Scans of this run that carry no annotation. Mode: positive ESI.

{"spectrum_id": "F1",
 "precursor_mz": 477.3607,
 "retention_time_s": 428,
 "mz_values": [124.079,133.087,177.112,277.146,362.221,370.733,468.844,469.346,469.846,470.347,471.326,471.826,472.327,477.357],
 "intensity_values": [11,14,11,13,10,15,98,100,26,11,58,16,16,88]}

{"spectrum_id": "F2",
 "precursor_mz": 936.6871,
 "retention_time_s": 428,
 "mz_values": [91.055,125.133,133.081,135.115,163.078,171.137,175.092,262.099,358.732,441.242,544.133,920.647,934.657,936.679],
 "intensity_values": [3,4,4,3,3,4,4,4,4,4,4,4,4,100]}

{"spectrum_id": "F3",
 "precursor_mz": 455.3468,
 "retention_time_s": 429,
 "mz_values": [119.094,124.087,276.158,279.210,333.190,351.199,437.232,438.315,446.831,447.332,447.836,449.307,449.810,455.346],
 "intensity_values": [16,12,17,11,12,17,15,16,100,78,22,64,60,65]}

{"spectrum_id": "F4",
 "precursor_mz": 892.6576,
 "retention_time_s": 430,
 "mz_values": [107.087,109.101,133.089,139.075,229.193,265.166,309.184,375.161,752.262,823.498,875.631,885.063,889.554,892.653],
 "intensity_values": [4,8,4,4,4,5,4,4,4,4,11,6,5,100]}

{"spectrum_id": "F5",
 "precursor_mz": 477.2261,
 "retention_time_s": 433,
 "mz_values": [105.031,119.086,133.064,133.084,147.118,161.063,189.097,269.228,277.152,285.229,346.125,396.724,441.380,477.224],
 "intensity_values": [10,8,7,9,10,14,7,8,8,8,9,8,8,100]}

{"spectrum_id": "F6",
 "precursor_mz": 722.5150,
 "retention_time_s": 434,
 "mz_values": [107.089,133.086,134.089,279.077,291.125,313.163,332.175,375.188,499.361,718.560,719.448,719.553,720.586,722.512],
 "intensity_values": [5,4,4,5,4,4,4,5,5,12,5,12,5,100]}

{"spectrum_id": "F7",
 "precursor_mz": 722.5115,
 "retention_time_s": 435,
 "mz_values": [116.078,133.085,146.107,167.096,177.115,283.251,311.289,366.268,465.235,466.222,718.555,719.562,720.468,722.508],
 "intensity_values": [11,19,12,11,20,11,15,12,11,13,14,22,12,100]}

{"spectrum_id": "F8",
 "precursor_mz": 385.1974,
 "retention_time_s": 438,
 "mz_values": [120.066,125.062,231.120,272.071,273.071,290.083,319.242,324.328,335.718,336.990,337.165,383.279,383.410,385.196],
 "intensity_values": [23,9,9,34,11,13,9,13,9,10,9,31,17,100]}

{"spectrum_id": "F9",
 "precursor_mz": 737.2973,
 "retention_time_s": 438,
 "mz_values": [105.036,204.083,232.075,250.086,251.088,362.211,379.238,379.282,380.242,384.191,734.457,735.438,735.483,737.291],
 "intensity_values": [18,21,100,78,18,37,35,20,21,24,13,12,22,62]}

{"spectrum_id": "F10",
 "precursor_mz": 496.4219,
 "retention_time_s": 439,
 "mz_values": [127.148,133.085,177.112,221.139,283.175,285.279,329.302,413.323,414.326,415.329,479.393,480.399,481.401,496.420],
 "intensity_values": [6,10,17,5,33,12,7,39,23,9,100,32,6,28]}

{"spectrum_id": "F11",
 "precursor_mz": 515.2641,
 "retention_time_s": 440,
 "mz_values": [102.068,142.937,283.263,284.267,303.187,347.248,397.275,398.273,436.388,439.273,454.309,455.317,513.353,515.263],
 "intensity_values": [2,5,13,3,3,3,8,3,3,3,3,6,16,100]}

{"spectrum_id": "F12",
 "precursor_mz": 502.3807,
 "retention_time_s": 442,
 "mz_values": [99.079,121.103,165.021,256.223,283.259,284.270,297.229,394.154,448.269,454.241,491.304,500.371,500.824,502.380],
 "intensity_values": [19,17,16,16,18,19,18,21,16,16,18,16,19,100]}

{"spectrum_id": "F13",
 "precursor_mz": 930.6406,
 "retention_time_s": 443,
 "mz_values": [134.093,201.127,283.263,284.268,288.181,325.269,329.178,359.230,377.109,397.198,679.359,913.509,914.618,930.633],
 "intensity_values": [5,5,100,15,5,5,5,5,5,5,6,6,10,70]}

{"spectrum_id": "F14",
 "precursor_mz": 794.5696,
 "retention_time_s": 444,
 "mz_values": [173.156,249.177,283.174,311.287,334.237,360.093,421.240,506.321,659.467,789.550,790.617,791.606,792.700,794.564],
 "intensity_values": [4,5,4,4,4,4,5,5,5,5,9,8,6,100]}

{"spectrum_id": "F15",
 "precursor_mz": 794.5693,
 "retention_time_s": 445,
 "mz_values": [109.063,116.117,200.071,283.261,395.916,553.220,657.880,734.661,781.534,790.613,791.559,791.622,792.611,794.568],
 "intensity_values": [4,4,4,14,4,5,5,4,5,9,5,8,7,100]}

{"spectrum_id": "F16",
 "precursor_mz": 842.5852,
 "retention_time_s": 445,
 "mz_values": [283.264,284.267,285.266,308.187,340.393,340.962,363.273,473.216,591.311,825.563,826.562,839.497,840.484,842.583],
 "intensity_values": [100,22,7,6,6,6,7,6,8,8,12,7,10,84]}

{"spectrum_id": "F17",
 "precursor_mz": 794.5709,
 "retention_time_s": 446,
 "mz_values": [113.059,133.082,184.075,191.159,212.134,283.262,415.323,415.396,525.148,766.965,781.533,790.607,791.620,794.569],
 "intensity_values": [4,4,7,4,4,19,4,4,4,4,6,9,6,100]}

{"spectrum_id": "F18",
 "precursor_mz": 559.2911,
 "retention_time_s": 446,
 "mz_values": [105.074,136.121,137.105,142.939,227.160,285.222,291.051,309.277,310.279,318.171,347.255,439.337,455.336,559.290],
 "intensity_values": [2,2,2,9,3,2,2,3,2,2,2,3,3,100]}

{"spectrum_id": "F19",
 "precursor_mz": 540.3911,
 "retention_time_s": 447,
 "mz_values": [97.063,113.065,233.221,251.242,301.267,309.158,365.205,392.746,457.351,458.352,458.944,459.358,533.818,540.392],
 "intensity_values": [4,4,6,6,5,5,5,4,100,38,4,16,5,23]}

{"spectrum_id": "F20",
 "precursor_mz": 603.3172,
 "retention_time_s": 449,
 "mz_values": [121.086,133.085,142.938,199.096,210.109,277.240,293.154,316.150,317.166,483.368,484.372,523.359,601.424,603.312],
 "intensity_values": [3,4,4,5,4,3,3,3,3,7,4,4,4,100]}

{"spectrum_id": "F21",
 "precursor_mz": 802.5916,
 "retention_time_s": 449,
 "mz_values": [149.102,227.214,283.262,284.265,285.264,336.111,340.391,341.193,617.919,785.560,787.546,799.561,800.573,802.584],
 "intensity_values": [6,8,71,22,6,6,9,6,6,6,8,8,11,100]}

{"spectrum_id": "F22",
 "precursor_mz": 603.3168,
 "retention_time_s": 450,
 "mz_values": [142.938,143.087,167.009,227.199,239.087,283.111,321.187,378.202,391.270,392.278,483.365,484.362,499.359,603.315],
 "intensity_values": [3,2,2,2,4,2,2,4,2,2,9,5,2,100]}

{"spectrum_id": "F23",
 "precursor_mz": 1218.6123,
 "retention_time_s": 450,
 "mz_values": [177.092,273.173,377.189,546.232,599.291,603.312,641.311,695.368,745.341,746.356,895.472,1214.658,1215.652,1218.611],
 "intensity_values": [11,7,7,5,4,5,7,4,4,5,5,5,10,100]}

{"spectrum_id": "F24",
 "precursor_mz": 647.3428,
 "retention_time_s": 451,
 "mz_values": [142.939,177.110,221.139,239.082,265.101,283.116,325.209,479.339,523.354,527.393,528.397,544.382,645.441,647.341],
 "intensity_values": [4,2,2,3,2,2,2,2,2,13,7,2,4,100]}

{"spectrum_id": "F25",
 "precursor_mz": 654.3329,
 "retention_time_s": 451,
 "mz_values": [144.076,147.116,177.113,321.197,337.024,338.036,393.083,413.051,581.243,637.307,638.307,639.305,640.312,651.227],
 "intensity_values": [9,20,9,9,26,11,11,10,10,100,43,16,11,9]}

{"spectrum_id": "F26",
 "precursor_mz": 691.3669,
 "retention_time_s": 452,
 "mz_values": [142.937,239.086,281.267,375.204,527.387,528.392,547.306,571.421,572.423,573.430,589.426,591.438,689.469,691.367],
 "intensity_values": [4,4,3,4,4,3,4,15,13,4,5,6,4,100]}

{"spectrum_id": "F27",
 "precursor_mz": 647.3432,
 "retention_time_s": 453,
 "mz_values": [142.937,195.061,237.068,239.084,243.119,265.098,283.119,309.123,483.375,527.389,528.394,544.380,567.388,647.342],
 "intensity_values": [3,3,2,9,4,2,4,2,2,19,6,3,2,100]}

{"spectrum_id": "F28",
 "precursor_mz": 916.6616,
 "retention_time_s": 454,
 "mz_values": [247.932,309.279,310.280,321.929,339.941,453.952,545.955,563.973,565.962,657.978,677.974,678.979,789.992,916.659],
 "intensity_values": [18,81,26,52,23,27,28,28,40,20,73,18,86,100]}

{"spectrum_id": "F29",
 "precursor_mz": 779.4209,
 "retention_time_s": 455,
 "mz_values": [194.050,309.279,310.287,319.240,465.290,571.417,615.450,659.469,660.475,677.474,678.488,679.491,763.507,779.418],
 "intensity_values": [5,11,6,6,5,8,7,43,15,8,20,15,8,100]}

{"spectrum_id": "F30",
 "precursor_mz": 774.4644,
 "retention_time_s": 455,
 "mz_values": [274.173,339.198,355.104,366.257,659.480,672.515,673.532,677.481,677.664,678.482,679.488,694.275,736.030,771.459],
 "intensity_values": [4,4,4,4,12,4,7,100,4,40,13,5,4,6]}

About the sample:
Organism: Homo sapiens
Acquired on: maXis
Study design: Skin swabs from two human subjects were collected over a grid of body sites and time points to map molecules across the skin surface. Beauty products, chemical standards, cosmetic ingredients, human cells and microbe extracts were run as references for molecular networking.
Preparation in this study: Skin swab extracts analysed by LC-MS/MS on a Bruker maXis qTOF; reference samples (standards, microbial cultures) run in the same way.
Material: skin swab
Study: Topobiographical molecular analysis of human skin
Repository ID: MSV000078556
